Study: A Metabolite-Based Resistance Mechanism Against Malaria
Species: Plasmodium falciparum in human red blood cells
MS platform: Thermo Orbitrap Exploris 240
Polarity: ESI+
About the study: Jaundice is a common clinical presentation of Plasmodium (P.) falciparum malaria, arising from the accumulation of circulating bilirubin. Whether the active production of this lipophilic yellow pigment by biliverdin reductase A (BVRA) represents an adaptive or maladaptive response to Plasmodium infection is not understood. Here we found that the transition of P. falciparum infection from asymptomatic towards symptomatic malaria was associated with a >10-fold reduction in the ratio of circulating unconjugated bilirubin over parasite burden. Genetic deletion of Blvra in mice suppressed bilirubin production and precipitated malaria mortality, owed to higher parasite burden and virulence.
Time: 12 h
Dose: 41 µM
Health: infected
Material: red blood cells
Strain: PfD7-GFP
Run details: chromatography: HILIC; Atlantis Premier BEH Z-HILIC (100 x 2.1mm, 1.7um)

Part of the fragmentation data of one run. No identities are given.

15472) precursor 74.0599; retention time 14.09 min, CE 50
# vs (above 50% of base peak)
46.0650

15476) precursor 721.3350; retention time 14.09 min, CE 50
# vs (above 50% of base peak)
110.0713 / 84.0806 / 120.0804
# s (20-50%)
82.9773 / 276.9209

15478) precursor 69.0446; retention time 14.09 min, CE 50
# vs (above 50% of base peak)
69.0446
# m (5-20%)
40.2111 / 41.2533 / 45.0486

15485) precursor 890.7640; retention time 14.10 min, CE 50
# vs (above 50% of base peak)
654.3612 / 767.4326 / 831.4666
# s (20-50%)
443.4770 / 627.3246 / 628.3284 / 411.5449

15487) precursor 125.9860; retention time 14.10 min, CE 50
# vs (above 50% of base peak)
108.0445
# s (20-50%)
106.0172 / 84.9601 / 63.9910

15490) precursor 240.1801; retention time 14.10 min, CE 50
# vs (above 50% of base peak)
175.0112 / 82.1012 / 58.9340 / 105.0769

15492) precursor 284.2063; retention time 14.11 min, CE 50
# vs (above 50% of base peak)
275.4508 / 151.8941 / 211.6185

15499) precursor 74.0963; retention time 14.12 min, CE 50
# vs (above 50% of base peak)
74.0963
# m (5-20%)
46.0650

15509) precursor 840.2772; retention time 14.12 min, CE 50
# vs (above 50% of base peak)
110.0713
# s (20-50%)
129.1027 / 271.1989 / 538.4697 / 487.4583 / 233.8986 / 147.1629

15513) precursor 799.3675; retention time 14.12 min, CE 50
# vs (above 50% of base peak)
745.4021

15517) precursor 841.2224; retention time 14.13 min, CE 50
# vs (above 50% of base peak)
654.3613 / 553.3015 / 767.4413 / 518.9791
# s (20-50%)
495.8199

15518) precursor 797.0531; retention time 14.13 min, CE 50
# vs (above 50% of base peak)
757.8656 / 535.9650 / 710.6566

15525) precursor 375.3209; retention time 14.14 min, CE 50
# vs (above 50% of base peak)
51.2139 / 106.3644 / 101.7984 / 217.7027 / 196.5252 / 58.9484

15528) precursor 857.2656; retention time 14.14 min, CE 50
# vs (above 50% of base peak)
669.9304

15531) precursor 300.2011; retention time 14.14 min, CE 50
# vs (above 50% of base peak)
88.5227 / 278.3936

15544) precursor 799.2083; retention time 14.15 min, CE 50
# vs (above 50% of base peak)
625.9448

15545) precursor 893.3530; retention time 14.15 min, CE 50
# vs (above 50% of base peak)
708.9310 / 672.4792

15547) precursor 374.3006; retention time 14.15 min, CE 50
# vs (above 50% of base peak)
186.0947 / 67.9350 / 228.4333 / 352.8871 / 54.7221 / 208.5589 / 52.4189

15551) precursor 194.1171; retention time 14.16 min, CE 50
# vs (above 50% of base peak)
135.0440
# s (20-50%)
194.1175 / 58.0652 / 107.0496
# m (5-20%)
82.0392

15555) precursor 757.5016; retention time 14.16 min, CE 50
# vs (above 50% of base peak)
754.1657

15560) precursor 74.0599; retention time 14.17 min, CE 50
# vs (above 50% of base peak)
46.0650
# m (5-20%)
74.0601

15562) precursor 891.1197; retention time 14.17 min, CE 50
# vs (above 50% of base peak)
767.4492 / 854.4443 / 553.3121 / 656.3809 / 487.2928

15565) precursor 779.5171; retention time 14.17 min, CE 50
# vs (above 50% of base peak)
602.4219

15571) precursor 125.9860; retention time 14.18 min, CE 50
# vs (above 50% of base peak)
84.9596 / 108.0443
# s (20-50%)
57.9549 / 64.0132

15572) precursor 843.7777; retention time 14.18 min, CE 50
# vs (above 50% of base peak)
646.5578

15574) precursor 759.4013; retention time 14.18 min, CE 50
# vs (above 50% of base peak)
543.0880 / 593.1564

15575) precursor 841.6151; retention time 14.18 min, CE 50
# vs (above 50% of base peak)
767.4507 / 654.3508 / 693.3752

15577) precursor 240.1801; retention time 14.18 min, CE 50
# vs (above 50% of base peak)
199.3911 / 102.4711 / 155.3425 / 235.7712 / 118.1372 / 50.2369 / 67.5209

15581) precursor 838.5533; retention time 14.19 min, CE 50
# vs (above 50% of base peak)
334.6783 / 462.3976 / 507.0220 / 261.2561

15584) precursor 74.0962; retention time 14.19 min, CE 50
# vs (above 50% of base peak)
74.0963
# m (5-20%)
46.0650

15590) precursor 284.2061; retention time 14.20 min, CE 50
# vs (above 50% of base peak)
146.5911 / 272.9478 / 91.4042

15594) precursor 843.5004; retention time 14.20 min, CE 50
# vs (above 50% of base peak)
839.0623 / 724.3097 / 829.5019

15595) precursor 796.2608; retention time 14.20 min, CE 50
# vs (above 50% of base peak)
110.0716 / 84.0810
# s (20-50%)
86.0966 / 120.0819 / 129.1023 / 432.3443

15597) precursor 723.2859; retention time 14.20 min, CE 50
# vs (above 50% of base peak)
110.0714 / 84.0806
# s (20-50%)
393.7162

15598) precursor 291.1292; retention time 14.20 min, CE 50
# vs (above 50% of base peak)
94.9929 / 70.0652 / 61.9299 / 54.0627 / 281.0408

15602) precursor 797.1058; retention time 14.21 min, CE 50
# vs (above 50% of base peak)
654.3582

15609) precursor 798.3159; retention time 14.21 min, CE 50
# vs (above 50% of base peak)
110.0712
# s (20-50%)
84.0805 / 86.0966
# m (5-20%)
120.0814

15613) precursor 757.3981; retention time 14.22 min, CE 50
# vs (above 50% of base peak)
460.7469 / 408.9802 / 729.7923

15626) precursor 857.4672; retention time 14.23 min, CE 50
# vs (above 50% of base peak)
491.9436 / 844.4474

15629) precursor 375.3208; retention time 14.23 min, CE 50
# vs (above 50% of base peak)
89.2065 / 105.8123 / 83.4316

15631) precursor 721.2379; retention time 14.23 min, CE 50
# vs (above 50% of base peak)
489.4785 / 469.7095 / 625.1408 / 605.6251 / 629.7311 / 449.4957 / 519.8895 / 708.8702 / 662.5096 / 417.7868 / 458.1166 / 468.1664 / 602.6686 / 570.1993 / 485.3229 / 646.7227

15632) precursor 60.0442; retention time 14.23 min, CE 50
# vs (above 50% of base peak)
60.0443
# s (20-50%)
43.0178

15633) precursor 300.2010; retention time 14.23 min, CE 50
# vs (above 50% of base peak)
149.8141 / 107.2095 / 68.1569 / 50.9671 / 276.9215 / 56.2155

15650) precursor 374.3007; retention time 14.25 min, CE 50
# vs (above 50% of base peak)
261.7867 / 225.8730 / 110.0614 / 100.0314

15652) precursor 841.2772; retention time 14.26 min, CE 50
# vs (above 50% of base peak)
767.4448 / 654.3588
# s (20-50%)
768.4442 / 637.3067 / 772.4144 / 750.4113

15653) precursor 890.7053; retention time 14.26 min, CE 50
# vs (above 50% of base peak)
654.3602 / 767.4534
# s (20-50%)
866.4969 / 768.4296 / 400.1618 / 550.3033

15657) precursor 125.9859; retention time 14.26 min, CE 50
# vs (above 50% of base peak)
108.0444 / 84.9593
# s (20-50%)
58.9665

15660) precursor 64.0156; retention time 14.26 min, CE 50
# vs (above 50% of base peak)
52.5668 / 58.5705

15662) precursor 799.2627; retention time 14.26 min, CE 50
# vs (above 50% of base peak)
454.6414

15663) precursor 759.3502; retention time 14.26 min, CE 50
# vs (above 50% of base peak)
463.8846 / 705.6741 / 702.7645

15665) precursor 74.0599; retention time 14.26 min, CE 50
# vs (above 50% of base peak)
46.0650
# m (5-20%)
74.0600

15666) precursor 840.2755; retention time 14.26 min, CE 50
# vs (above 50% of base peak)
110.0712 / 129.1019
# s (20-50%)
107.9191 / 120.0814 / 400.7093 / 95.8897

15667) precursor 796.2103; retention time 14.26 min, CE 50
# vs (above 50% of base peak)
110.0714 / 84.0808
# s (20-50%)
129.1016 / 447.3996 / 125.9398 / 280.1406 / 93.9464

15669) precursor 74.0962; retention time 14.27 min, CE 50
# vs (above 50% of base peak)
74.0964
# m (5-20%)
46.0650

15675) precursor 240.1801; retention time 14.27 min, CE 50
# vs (above 50% of base peak)
181.6094 / 161.1340 / 161.0931 / 89.5400 / 231.6943 / 52.3299 / 170.5839

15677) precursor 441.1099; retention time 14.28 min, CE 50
# vs (above 50% of base peak)
179.0492 / 76.0212 / 88.0217
# s (20-50%)
143.0637 / 136.0246

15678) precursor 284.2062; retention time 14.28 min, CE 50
# vs (above 50% of base peak)
228.4308 / 61.0743 / 60.9653 / 54.3831 / 63.6270 / 191.2216

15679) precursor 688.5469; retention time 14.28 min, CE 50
# vs (above 50% of base peak)
228.4187 / 188.5029 / 134.8117 / 352.1559 / 122.9253

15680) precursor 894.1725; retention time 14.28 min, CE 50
# vs (above 50% of base peak)
110.0711
# s (20-50%)
120.0810 / 129.1023
# m (5-20%)
199.7500 / 136.4234 / 106.8069

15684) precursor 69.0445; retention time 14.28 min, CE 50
# vs (above 50% of base peak)
69.0447
# m (5-20%)
51.1357 / 46.3250

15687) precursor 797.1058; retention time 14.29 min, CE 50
# vs (above 50% of base peak)
654.3561 / 792.6299 / 767.4480 / 749.4373 / 561.5876
# s (20-50%)
506.2911

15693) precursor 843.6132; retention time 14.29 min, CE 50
# vs (above 50% of base peak)
774.4022

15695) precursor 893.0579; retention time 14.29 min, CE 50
# vs (above 50% of base peak)
737.1766 / 565.1980

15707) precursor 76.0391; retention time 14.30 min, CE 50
# vs (above 50% of base peak)
59.0730

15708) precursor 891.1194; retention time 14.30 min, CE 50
# vs (above 50% of base peak)
767.4490 / 654.3586
# s (20-50%)
655.3741 / 467.1855 / 637.3198

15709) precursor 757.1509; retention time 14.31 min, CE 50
# vs (above 50% of base peak)
753.7513 / 480.1977 / 753.9391 / 502.7726

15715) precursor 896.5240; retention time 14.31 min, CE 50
# vs (above 50% of base peak)
110.0711
# s (20-50%)
129.1020 / 120.0810
# m (5-20%)
693.0682

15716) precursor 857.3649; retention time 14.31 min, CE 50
# vs (above 50% of base peak)
854.6546 / 716.9277 / 679.6154 / 808.3404 / 522.9764 / 650.3217 / 560.1002 / 709.9892 / 446.5950 / 459.9957 / 401.5711 / 609.8183 / 529.5405 / 725.9435 / 813.6274 / 460.7641 / 711.5389 / 408.3862

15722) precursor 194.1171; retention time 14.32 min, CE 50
# vs (above 50% of base peak)
135.0440 / 194.1177
# s (20-50%)
58.0653 / 107.0492
# m (5-20%)
139.0112

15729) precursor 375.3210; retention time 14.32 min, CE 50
# vs (above 50% of base peak)
73.3669 / 196.4686 / 81.3980 / 108.3689 / 86.1662 / 142.8776 / 83.1147 / 87.9693 / 87.7429

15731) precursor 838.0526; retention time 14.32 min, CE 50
# vs (above 50% of base peak)
228.4236 / 132.7426 / 104.6044 / 789.5778 / 240.7083 / 192.1101 / 107.2059 / 398.5714

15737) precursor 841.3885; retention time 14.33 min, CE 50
# vs (above 50% of base peak)
654.3625 / 767.4479 / 768.4352
# s (20-50%)
796.4413 / 821.4944 / 828.4580 / 693.3804 / 759.3938 / 553.3067 / 613.3408

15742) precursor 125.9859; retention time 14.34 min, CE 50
# vs (above 50% of base peak)
108.0446
# s (20-50%)
84.9598

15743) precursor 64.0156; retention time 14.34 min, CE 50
# vs (above 50% of base peak)
48.4848 / 56.3875 / 64.0129 / 53.6628 / 48.2000
